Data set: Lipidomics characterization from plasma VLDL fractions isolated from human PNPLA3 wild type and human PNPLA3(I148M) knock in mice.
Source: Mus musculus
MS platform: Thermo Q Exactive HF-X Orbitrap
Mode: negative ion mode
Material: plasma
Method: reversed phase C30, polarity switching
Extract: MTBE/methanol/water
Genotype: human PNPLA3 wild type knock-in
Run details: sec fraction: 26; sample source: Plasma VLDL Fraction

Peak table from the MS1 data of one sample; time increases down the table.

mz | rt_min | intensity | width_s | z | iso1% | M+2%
748.621 | 22.35 | 1.1e5 | 8 | - | - | -
399.150 | 22.35 | 1.1e5 | 11 | - | - | -
747.760 | 22.35 | 1.0e5 | 9 | - | - | -
393.943 | 22.35 | 1.0e5 | 4 | - | - | -
1011.871 | 22.35 | 8.4e4 | 8 | - | - | -
219.109 | 22.35 | 7.4e4 | 12 | - | - | -
442.894 | 22.37 | 3.2e5 | 10 | - | - | -
635.636 | 22.37 | 2.8e5 | 10 | 1 | 49 | -
321.944 | 22.37 | 2.8e5 | 8 | - | - | -
301.115 | 22.37 | 2.7e5 | 11 | - | - | -
467.948 | 22.37 | 2.6e5 | 10 | - | - | -
396.891 | 22.37 | 2.4e5 | 7 | - | - | -
443.151 | 22.37 | 2.3e5 | 10 | - | - | -
279.010 | 22.37 | 2.2e5 | 8 | - | - | -
303.914 | 22.37 | 2.2e5 | 10 | - | - | -
446.906 | 22.37 | 2.2e5 | 7 | - | - | -
204.970 | 22.37 | 2.1e5 | 11 | - | - | -
651.631 | 22.37 | 1.9e5 | 12 | - | - | -
262.075 | 22.37 | 1.8e5 | 10 | - | - | -
215.868 | 22.37 | 1.8e5 | 4 | - | - | -
498.785 | 22.37 | 1.8e5 | 5 | - | - | -
435.895 | 22.37 | 1.7e5 | 7 | - | - | -
239.950 | 22.37 | 1.7e5 | 6 | - | - | -
341.108 | 22.37 | 1.6e5 | 8 | - | - | -
301.077 | 22.37 | 1.6e5 | 12 | - | - | -
414.985 | 22.37 | 1.5e5 | 13 | - | - | -
328.077 | 22.37 | 1.5e5 | 5 | - | - | -
664.671 | 22.37 | 1.4e5 | 8 | - | - | -
323.909 | 22.37 | 1.2e5 | 5 | - | - | -
393.130 | 22.37 | 1.2e5 | 10 | - | - | -
317.966 | 22.37 | 1.2e5 | 9 | - | - | -
243.103 | 22.37 | 1.2e5 | 14 | - | - | -
361.148 | 22.37 | 1.1e5 | 45 | - | - | -
727.601 | 22.37 | 1.1e5 | 9 | - | - | -
280.976 | 22.37 | 1.1e5 | 7 | - | - | -
323.036 | 22.37 | 1.1e5 | 9 | - | - | -
325.034 | 22.37 | 1.0e5 | 10 | - | - | -
249.118 | 22.37 | 1.0e5 | 67 | - | - | -
229.937 | 22.37 | 1.0e5 | 18 | - | - | -
297.082 | 22.37 | 9.8e4 | 8 | - | - | -
426.404 | 22.37 | 9.1e4 | 8 | - | - | -
228.904 | 22.37 | 8.1e4 | 9 | - | - | -
322.093 | 22.37 | 8.0e4 | 9 | - | - | -
333.938 | 22.38 | 3.2e5 | 9 | - | - | -
250.964 | 22.38 | 3.1e5 | 11 | - | - | -
428.102 | 22.38 | 2.4e5 | 10 | - | - | -
413.091 | 22.38 | 2.2e5 | 11 | - | - | -
411.385 | 22.38 | 2.2e5 | 12 | - | - | -
713.621 | 22.38 | 2.1e5 | 10 | - | - | -
567.537 | 22.38 | 1.5e5 | 14 | - | - | -
691.698 | 22.38 | 1.5e5 | 10 | - | - | -
296.891 | 22.38 | 1.3e5 | 7 | - | - | -
257.126 | 22.38 | 1.3e5 | 25 | - | - | -
710.651 | 22.38 | 1.3e5 | 18 | - | - | -
364.878 | 22.38 | 1.3e5 | 8 | - | - | -
538.529 | 22.38 | 1.2e5 | 10 | - | - | -
678.686 | 22.38 | 1.1e5 | 8 | - | - | -
510.498 | 22.38 | 1.0e5 | 17 | - | - | -
429.136 | 22.38 | 9.9e4 | 8 | - | - | -
744.599 | 22.38 | 8.4e4 | 14 | - | - | -
649.652 | 22.40 | 2.8e5 | 11 | - | - | -
551.542 | 22.40 | 2.1e5 | 16 | - | - | -
679.662 | 22.40 | 1.9e5 | 11 | - | - | -
707.693 | 22.40 | 1.7e5 | 10 | - | - | -
595.568 | 22.40 | 1.6e5 | 17 | - | - | -
733.745 | 22.40 | 1.2e5 | 14 | - | - | -
578.870 | 22.40 | 1.1e5 | 8 | - | - | -
453.136 | 22.40 | 1.0e5 | 11 | - | - | -
471.147 | 22.40 | 9.4e4 | 10 | - | - | -
569.514 | 22.41 | 2.0e5 | 27 | - | - | -
736.586 | 22.41 | 1.7e5 | 14 | - | - | -
264.095 | 22.41 | 1.1e5 | 18 | - | - | -
735.725 | 22.41 | 9.3e4 | 10 | - | - | -
457.389 | 22.43 | 2.2e5 | 16 | - | - | -
852.965 | 22.43 | 1.8e5 | 19 | - | - | -
557.835 | 22.43 | 1.6e5 | 6 | - | - | -
300.976 | 22.43 | 1.3e5 | 20 | - | - | -
727.649 | 22.43 | 9.6e4 | 4 | - | - | -
412.388 | 22.43 | 8.6e4 | 6 | - | - | -
814.602 | 22.44 | 1.4e5 | 19 | - | - | -
221.154 | 22.44 | 1.1e5 | 16 | - | - | -
250.160 | 22.44 | 9.2e4 | 11 | - | - | -
486.952 | 22.44 | 8.6e4 | 12 | - | - | -
514.454 | 22.44 | 8.5e4 | 5 | - | - | -
863.844 | 22.46 | 9.9e4 | 15 | - | - | -
835.812 | 22.46 | 8.8e4 | 8 | - | - | -
653.609 | 22.46 | 8.0e4 | 16 | - | - | -
248.937 | 22.47 | 1.7e5 | 6 | - | - | -
854.961 | 22.47 | 1.2e5 | 37 | - | - | -
247.795 | 22.47 | 8.8e4 | 16 | - | - | -
770.962 | 22.49 | 2.6e5 | 49 | - | - | -
724.690 | 22.49 | 1.3e5 | 24 | - | - | -
248.831 | 22.49 | 1.1e5 | 6 | - | - | -
426.985 | 22.49 | 1.1e5 | 16 | - | - | -
779.750 | 22.50 | 1.7e5 | 18 | - | - | -
262.989 | 22.50 | 1.1e5 | 25 | - | - | -
798.607 | 22.50 | 1.1e5 | 20 | - | - | -
269.140 | 22.50 | 9.9e4 | 11 | - | - | -
371.169 | 22.50 | 9.0e4 | 11 | - | - | -
597.546 | 22.52 | 1.9e5 | 13 | - | - | -
807.781 | 22.52 | 9.9e4 | 9 | - | - | -
691.698 | 22.52 | 8.6e4 | 6 | - | - | -
570.517 | 22.52 | 8.4e4 | 14 | - | - | -
357.077 | 22.52 | 8.1e4 | 5 | - | - | -
224.916 | 22.53 | 1.7e5 | 8 | - | - | -
236.105 | 22.53 | 1.0e5 | 22 | - | - | -
237.088 | 22.53 | 9.1e4 | 12 | - | - | -
556.871 | 22.53 | 8.9e4 | 13 | - | - | -
570.890 | 22.53 | 7.0e4 | 13 | - | - | -
247.094 | 22.55 | 1.1e5 | 15 | - | - | -
763.605 | 22.55 | 8.9e4 | 6 | - | - | -
543.027 | 22.56 | 2.9e5 | 20 | - | - | -
525.470 | 22.56 | 9.1e4 | 8 | - | - | -
212.911 | 22.56 | 7.1e4 | 5 | - | - | -
668.627 | 22.57 | 1.9e5 | 21 | - | - | -
264.934 | 22.57 | 1.0e5 | 6 | - | - | -
219.098 | 22.59 | 8.4e4 | 10 | - | - | -
400.109 | 22.59 | 7.5e4 | 5 | - | - | -
314.109 | 22.59 | 7.4e4 | 5 | - | - | -
239.129 | 22.59 | 7.1e4 | 8 | - | - | -
249.150 | 22.61 | 1.3e5 | 19 | - | - | -
752.722 | 22.61 | 9.6e4 | 17 | - | - | -
331.113 | 22.61 | 7.6e4 | 6 | - | - | -
625.578 | 22.62 | 1.2e5 | 21 | - | - | -
506.872 | 22.62 | 9.4e4 | 8 | - | - | -
891.875 | 22.62 | 9.0e4 | 17 | - | - | -
584.533 | 22.64 | 2.8e5 | 24 | - | - | -
695.656 | 22.64 | 2.4e5 | 22 | - | - | -
428.964 | 22.64 | 2.0e5 | 18 | - | - | -
835.813 | 22.64 | 8.9e4 | 10 | - | - | -
365.135 | 22.64 | 7.1e4 | 5 | - | - | -
248.945 | 22.65 | 2.8e5 | 3 | - | - | -
224.912 | 22.65 | 1.5e5 | 12 | - | - | -
594.964 | 22.65 | 1.2e5 | 18 | - | - | -
202.918 | 22.65 | 9.1e4 | 27 | - | - | -
466.945 | 22.65 | 8.0e4 | 11 | - | - | -
807.780 | 22.66 | 1.2e5 | 8 | - | - | -
797.603 | 22.68 | 1.9e5 | 20 | - | - | -
751.718 | 22.68 | 1.5e5 | 21 | - | - | -
397.369 | 22.74 | 2.2e5 | 14 | - | - | -
649.652 | 22.75 | 2.2e5 | 11 | 1 | 42 | -
521.914 | 22.75 | 1.8e5 | 8 | - | - | -
595.568 | 22.75 | 1.7e5 | 9 | - | - | -
457.919 | 22.75 | 1.6e5 | 9 | - | - | -
651.630 | 22.75 | 1.6e5 | 9 | - | - | -
482.958 | 22.75 | 1.5e5 | 26 | - | - | -
489.930 | 22.75 | 1.5e5 | 8 | - | - | -
293.103 | 22.75 | 1.1e5 | 11 | - | - | -
212.911 | 22.75 | 8.8e4 | 11 | - | - | -
402.985 | 22.77 | 2.6e5 | 6 | - | - | -
343.926 | 22.77 | 2.5e5 | 7 | - | - | -
346.997 | 22.77 | 2.4e5 | 7 | - | - | -
224.916 | 22.77 | 2.4e5 | 12 | - | - | -
371.901 | 22.77 | 2.4e5 | 7 | - | - | -
292.090 | 22.77 | 2.1e5 | 11 | - | - | -
414.125 | 22.77 | 2.0e5 | 9 | - | - | -
327.093 | 22.77 | 1.9e5 | 8 | - | - | -
402.885 | 22.77 | 1.6e5 | 6 | - | - | -
607.604 | 22.77 | 1.6e5 | 14 | - | - | -
399.150 | 22.77 | 1.6e5 | 6 | - | - | -
496.483 | 22.77 | 1.4e5 | 11 | - | - | -
329.158 | 22.77 | 1.4e5 | 25 | - | - | -
691.698 | 22.77 | 1.4e5 | 12 | - | - | -
400.109 | 22.77 | 1.3e5 | 17 | - | - | -
559.440 | 22.77 | 1.3e5 | 8 | - | - | -
744.598 | 22.77 | 1.3e5 | 20 | - | - | -
537.901 | 22.77 | 1.2e5 | 8 | - | - | -
258.121 | 22.77 | 1.2e5 | 7 | - | - | -
444.892 | 22.77 | 1.2e5 | 8 | - | - | -
538.961 | 22.77 | 1.2e5 | 8 | - | - | -
262.124 | 22.77 | 1.1e5 | 25 | - | - | -
586.838 | 22.77 | 1.1e5 | 35 | - | - | -
606.949 | 22.77 | 1.1e5 | 10 | - | - | -
227.115 | 22.77 | 9.7e4 | 6 | - | - | -
429.135 | 22.77 | 8.1e4 | 8 | - | - | -
310.931 | 22.78 | 3.1e5 | 7 | - | - | -
321.944 | 22.78 | 2.4e5 | 6 | - | - | -
565.557 | 22.78 | 2.3e5 | 11 | - | - | -
439.889 | 22.78 | 2.3e5 | 7 | - | - | -
267.010 | 22.78 | 2.2e5 | 6 | - | - | -
679.662 | 22.78 | 2.1e5 | 11 | 1 | 42 | -
314.109 | 22.78 | 1.9e5 | 10 | - | - | -
470.973 | 22.78 | 1.9e5 | 6 | - | - | -
455.152 | 22.78 | 1.9e5 | 11 | - | - | -
386.130 | 22.78 | 1.9e5 | 8 | - | - | -
276.104 | 22.78 | 1.6e5 | 18 | - | - | -
243.103 | 22.78 | 1.3e5 | 11 | - | - | -
427.156 | 22.78 | 1.3e5 | 17 | - | - | -
524.513 | 22.78 | 1.3e5 | 9 | - | - | -
215.868 | 22.78 | 1.3e5 | 3 | - | - | -
304.126 | 22.78 | 1.2e5 | 24 | - | - | -
356.982 | 22.78 | 1.2e5 | 9 | - | - | -
229.037 | 22.78 | 1.2e5 | 5 | - | - | -
295.016 | 22.78 | 1.1e5 | 6 | - | - | -
357.229 | 22.78 | 1.1e5 | 5 | - | - | -
608.608 | 22.78 | 1.0e5 | 7 | - | - | -
385.135 | 22.78 | 1.0e5 | 9 | - | - | -
393.130 | 22.78 | 9.6e4 | 9 | - | - | -
407.146 | 22.78 | 8.9e4 | 7 | - | - | -
763.756 | 22.78 | 8.7e4 | 5 | - | - | -
646.857 | 22.78 | 8.1e4 | 11 | - | - | -
300.082 | 22.80 | 3.1e5 | 7 | - | - | -
212.988 | 22.80 | 3.0e5 | 7 | - | - | -
510.882 | 22.80 | 2.6e5 | 10 | - | - | -
253.089 | 22.80 | 2.4e5 | 9 | - | - | -
334.997 | 22.80 | 2.4e5 | 8 | - | - | -
446.906 | 22.80 | 2.2e5 | 7 | - | - | -
225.897 | 22.80 | 2.2e5 | 5 | - | - | -
332.922 | 22.80 | 2.1e5 | 8 | - | - | -
677.683 | 22.80 | 2.1e5 | 11 | - | - | -
396.891 | 22.80 | 2.0e5 | 7 | - | - | -
401.926 | 22.80 | 2.0e5 | 9 | - | - | -
435.894 | 22.80 | 1.8e5 | 7 | - | - | -
265.951 | 22.80 | 1.8e5 | 6 | - | - | -
208.049 | 22.80 | 1.8e5 | 10 | - | - | -
535.935 | 22.80 | 1.8e5 | 10 | - | - | -
514.894 | 22.80 | 1.7e5 | 5 | - | - | -
294.953 | 22.80 | 1.7e5 | 6 | - | - | -
357.078 | 22.80 | 1.7e5 | 6 | - | - | -
325.034 | 22.80 | 1.5e5 | 5 | - | - | -
362.941 | 22.80 | 1.4e5 | 6 | - | - | -
404.930 | 22.80 | 1.4e5 | 3 | - | - | -
510.498 | 22.80 | 1.3e5 | 11 | - | - | -
301.076 | 22.80 | 1.3e5 | 12 | - | - | -
383.119 | 22.80 | 1.3e5 | 8 | - | - | -
239.950 | 22.80 | 1.2e5 | 4 | - | - | -
719.730 | 22.80 | 1.2e5 | 9 | - | - | -
253.956 | 22.80 | 1.2e5 | 3 | - | - | -
538.530 | 22.80 | 1.1e5 | 7 | - | - | -
303.132 | 22.80 | 1.0e5 | 16 | - | - | -
315.104 | 22.80 | 1.0e5 | 14 | - | - | -
330.093 | 22.80 | 9.9e4 | 3 | - | - | -
275.938 | 22.80 | 9.9e4 | 3 | - | - | -
365.135 | 22.80 | 9.3e4 | 8 | - | - | -
301.525 | 22.80 | 9.1e4 | 24 | - | - | -
727.601 | 22.80 | 9.0e4 | 5 | - | - | -
328.076 | 22.80 | 8.9e4 | 5 | - | - | -
333.938 | 22.81 | 3.1e5 | 7 | - | - | -
264.934 | 22.81 | 3.0e5 | 7 | - | - | -
731.623 | 22.81 | 2.8e5 | 12 | - | - | -
726.646 | 22.81 | 2.8e5 | 38 | 1 | 35 | -
242.176 | 22.81 | 2.2e5 | 111 | - | - | -
483.443 | 22.81 | 2.2e5 | 11 | - | - | -
308.916 | 22.81 | 2.1e5 | 7 | - | - | -
226.966 | 22.81 | 2.1e5 | 6 | - | - | -
204.970 | 22.81 | 2.0e5 | 10 | - | - | -
468.897 | 22.81 | 1.9e5 | 10 | - | - | -
341.108 | 22.81 | 1.8e5 | 8 | - | - | -
376.904 | 22.81 | 1.8e5 | 8 | - | - | -
273.120 | 22.81 | 1.6e5 | 28 | - | - | -
400.910 | 22.81 | 1.6e5 | 8 | - | - | -
257.125 | 22.81 | 1.5e5 | 11 | - | - | -
536.885 | 22.81 | 1.5e5 | 11 | - | - | -
469.913 | 22.81 | 1.5e5 | 12 | - | - | -
244.107 | 22.81 | 1.4e5 | 17 | - | - | -
414.985 | 22.81 | 1.3e5 | 6 | - | - | -
375.152 | 22.81 | 1.2e5 | 9 | - | - | -
213.099 | 22.81 | 1.2e5 | 12 | - | - | -
371.169 | 22.81 | 1.2e5 | 25 | - | - | -
375.164 | 22.81 | 1.2e5 | 13 | - | - | -
298.887 | 22.81 | 1.2e5 | 6 | - | - | -
246.121 | 22.81 | 1.2e5 | 11 | - | - | -
714.624 | 22.81 | 1.0e5 | 10 | - | - | -
277.071 | 22.81 | 9.8e4 | 6 | - | - | -
497.440 | 22.81 | 9.7e4 | 4 | - | - | -
364.878 | 22.81 | 9.7e4 | 4 | - | - | -
290.111 | 22.81 | 9.4e4 | 14 | - | - | -
237.076 | 22.83 | 2.8e5 | 14 | - | - | -
1028.870 | 22.83 | 2.5e5 | 14 | - | - | -
421.942 | 22.83 | 2.4e5 | 9 | - | - | -
249.035 | 22.83 | 1.6e5 | 7 | - | - | -
623.599 | 22.83 | 1.6e5 | 13 | - | - | -
241.094 | 22.83 | 1.6e5 | 16 | - | - | -
296.890 | 22.83 | 1.4e5 | 5 | - | - | -
705.714 | 22.83 | 1.3e5 | 11 | - | - | -
240.929 | 22.83 | 1.3e5 | 8 | - | - | -
507.876 | 22.83 | 1.2e5 | 13 | - | - | -
456.898 | 22.83 | 1.1e5 | 47 | - | - | -
315.142 | 22.83 | 1.1e5 | 11 | - | - | -
636.639 | 22.83 | 9.9e4 | 8 | - | - | -
323.910 | 22.83 | 9.6e4 | 5 | - | - | -
300.132 | 22.83 | 8.9e4 | 8 | - | - | -
471.147 | 22.83 | 7.6e4 | 11 | - | - | -
425.400 | 22.84 | 2.7e5 | 14 | - | - | -
455.411 | 22.84 | 2.0e5 | 29 | - | - | -
578.870 | 22.84 | 1.6e5 | 11 | - | - | -
621.620 | 22.84 | 1.6e5 | 10 | - | - | -
1011.871 | 22.84 | 1.5e5 | 11 | - | - | -
664.670 | 22.84 | 1.4e5 | 9 | - | - | -
557.917 | 22.84 | 1.3e5 | 11 | - | - | -
511.474 | 22.86 | 1.6e5 | 12 | - | - | -
707.693 | 22.86 | 1.6e5 | 12 | - | - | -
317.082 | 22.86 | 1.4e5 | 11 | - | - | -
262.989 | 22.86 | 1.2e5 | 12 | - | - | -
525.490 | 22.86 | 9.4e4 | 5 | - | - | -
490.859 | 22.86 | 9.0e4 | 11 | - | - | -
253.145 | 22.87 | 2.9e5 | 50 | - | - | -
710.650 | 22.87 | 1.1e5 | 19 | - | - | -
584.533 | 22.89 | 3.1e5 | 149 | - | - | -
209.154 | 22.89 | 2.1e5 | 50 | - | - | -
854.961 | 22.89 | 1.3e5 | 7 | - | - | -
249.150 | 22.89 | 1.3e5 | 25 | - | - | -
542.486 | 22.89 | 1.2e5 | 8 | - | - | -
458.895 | 22.89 | 1.1e5 | 4 | - | - | -
508.894 | 22.89 | 8.9e4 | 19 | - | - | -
588.835 | 22.89 | 8.8e4 | 10 | - | - | -
403.159 | 22.89 | 7.7e4 | 5 | - | - | -
237.088 | 22.90 | 1.2e5 | 15 | - | - | -
341.158 | 22.90 | 1.0e5 | 18 | - | - | -
236.930 | 22.91 | 1.4e5 | 89 | - | - | -
248.730 | 22.91 | 1.3e5 | 6 | - | - | -
200.919 | 22.91 | 9.4e4 | 37 | - | - | -
486.952 | 22.91 | 7.7e4 | 15 | - | - | -
486.423 | 22.93 | 1.0e5 | 24 | - | - | -
807.781 | 22.93 | 8.9e4 | 9 | - | - | -
835.813 | 22.93 | 8.4e4 | 7 | - | - | -
248.943 | 22.94 | 3.1e5 | 25 | - | - | -
543.027 | 22.94 | 3.0e5 | 8 | - | - | -
556.871 | 22.94 | 9.8e4 | 36 | - | - | -
553.503 | 22.94 | 9.1e4 | 5 | - | - | -
243.060 | 22.94 | 8.9e4 | 4 | - | - | -
428.964 | 22.97 | 2.4e5 | 28 | - | - | -
466.945 | 22.97 | 9.4e4 | 15 | - | - | -
236.106 | 22.99 | 1.5e5 | 72 | - | - | -
357.117 | 22.99 | 1.3e5 | 5 | - | - | -
724.874 | 22.99 | 1.0e5 | 5 | - | - | -
621.619 | 22.99 | 9.8e4 | 4 | - | - | -
635.636 | 22.99 | 9.4e4 | 5 | - | - | -
544.967 | 22.99 | 7.7e4 | 7 | - | - | -
541.483 | 23.00 | 2.7e5 | 90 | - | - | -
514.454 | 23.00 | 1.5e5 | 32 | - | - | -
246.121 | 23.00 | 1.2e5 | 4 | - | - | -
315.082 | 23.00 | 1.1e5 | 9 | - | - | -
300.976 | 23.00 | 1.0e5 | 29 | - | - | -
779.750 | 23.02 | 1.5e5 | 29 | - | - | -
737.581 | 23.02 | 7.6e4 | 5 | - | - | -
500.439 | 23.03 | 2.8e5 | 150 | - | - | -
557.834 | 23.03 | 1.9e5 | 25 | - | - | -
498.785 | 23.03 | 1.6e5 | 17 | - | - | -
567.537 | 23.03 | 1.2e5 | 26 | - | - | -
691.698 | 23.03 | 1.1e5 | 6 | - | - | -
286.116 | 23.03 | 1.1e5 | 14 | - | - | -
212.910 | 23.03 | 9.2e4 | 14 | - | - | -
506.873 | 23.03 | 8.9e4 | 15 | - | - | -
307.109 | 23.03 | 8.7e4 | 8 | - | - | -
710.650 | 23.03 | 8.5e4 | 13 | - | - | -
365.135 | 23.05 | 1.1e5 | 25 | - | - | -
727.649 | 23.05 | 8.6e4 | 7 | - | - | -
485.420 | 23.06 | 2.5e5 | 51 | - | - | -
383.353 | 23.06 | 1.3e5 | 10 | - | - | -
247.094 | 23.06 | 1.1e5 | 69 | - | - | -
257.939 | 23.06 | 1.0e5 | 15 | - | - | -
248.831 | 23.06 | 1.0e5 | 11 | - | - | -
357.228 | 23.06 | 9.2e4 | 10 | - | - | -
334.998 | 23.06 | 9.1e4 | 11 | - | - | -
426.404 | 23.06 | 8.2e4 | 20 | - | - | -
297.153 | 23.06 | 7.8e4 | 7 | - | - | -
401.925 | 23.06 | 6.8e4 | 10 | - | - | -
543.027 | 23.08 | 3.1e5 | 104 | - | - | -
690.955 | 23.08 | 2.0e5 | 45 | - | - | -
668.627 | 23.08 | 1.5e5 | 48 | - | - | -
863.843 | 23.08 | 1.3e5 | 14 | - | - | -
514.921 | 23.08 | 1.2e5 | 23 | - | - | -
472.936 | 23.08 | 1.2e5 | 39 | - | - | -
529.472 | 23.08 | 1.0e5 | 26 | - | - | -
510.882 | 23.08 | 8.6e4 | 6 | - | - | -
264.934 | 23.08 | 8.1e4 | 6 | - | - | -
282.087 | 23.09 | 9.7e4 | 5 | - | - | -
458.392 | 23.09 | 8.2e4 | 6 | - | - | -
225.897 | 23.10 | 1.1e5 | 13 | - | - | -
317.966 | 23.12 | 1.3e5 | 57 | - | - | -
348.870 | 23.12 | 1.3e5 | 9 | - | - | -
763.605 | 23.12 | 1.1e5 | 17 | - | - | -
250.160 | 23.12 | 1.0e5 | 23 | - | - | -
248.730 | 23.15 | 1.3e5 | 13 | - | - | -
247.795 | 23.15 | 9.0e4 | 22 | - | - | -
294.179 | 23.16 | 1.3e5 | 60 | - | - | -
249.214 | 23.16 | 8.8e4 | 7 | - | - | -
229.937 | 23.16 | 7.9e4 | 6 | - | - | -
542.855 | 23.16 | 7.6e4 | 12 | - | - | -
269.140 | 23.18 | 1.0e5 | 11 | - | - | -
471.405 | 23.19 | 1.6e5 | 75 | - | - | -
625.577 | 23.19 | 1.1e5 | 20 | - | - | -
458.895 | 23.19 | 1.0e5 | 18 | - | - | -
691.698 | 23.19 | 7.7e4 | 8 | - | - | -
840.945 | 23.19 | 7.3e4 | 8 | - | - | -
224.913 | 23.21 | 1.9e5 | 25 | - | - | -
231.048 | 23.21 | 8.0e4 | 12 | - | - | -
265.148 | 23.21 | 7.5e4 | 8 | - | - | -
426.951 | 23.22 | 1.1e5 | 30 | - | - | -
677.682 | 23.22 | 8.8e4 | 10 | - | - | -
891.875 | 23.24 | 9.2e4 | 16 | - | - | -
863.842 | 23.24 | 9.1e4 | 9 | - | - | -
264.934 | 23.24 | 8.3e4 | 7 | - | - | -
331.113 | 23.25 | 1.3e5 | 20 | - | - | -
202.918 | 23.25 | 7.8e4 | 9 | - | - | -
807.781 | 23.26 | 1.0e5 | 12 | - | - | -
426.985 | 23.26 | 1.0e5 | 22 | - | - | -
835.813 | 23.26 | 9.5e4 | 19 | - | - | -
466.945 | 23.26 | 8.0e4 | 12 | - | - | -
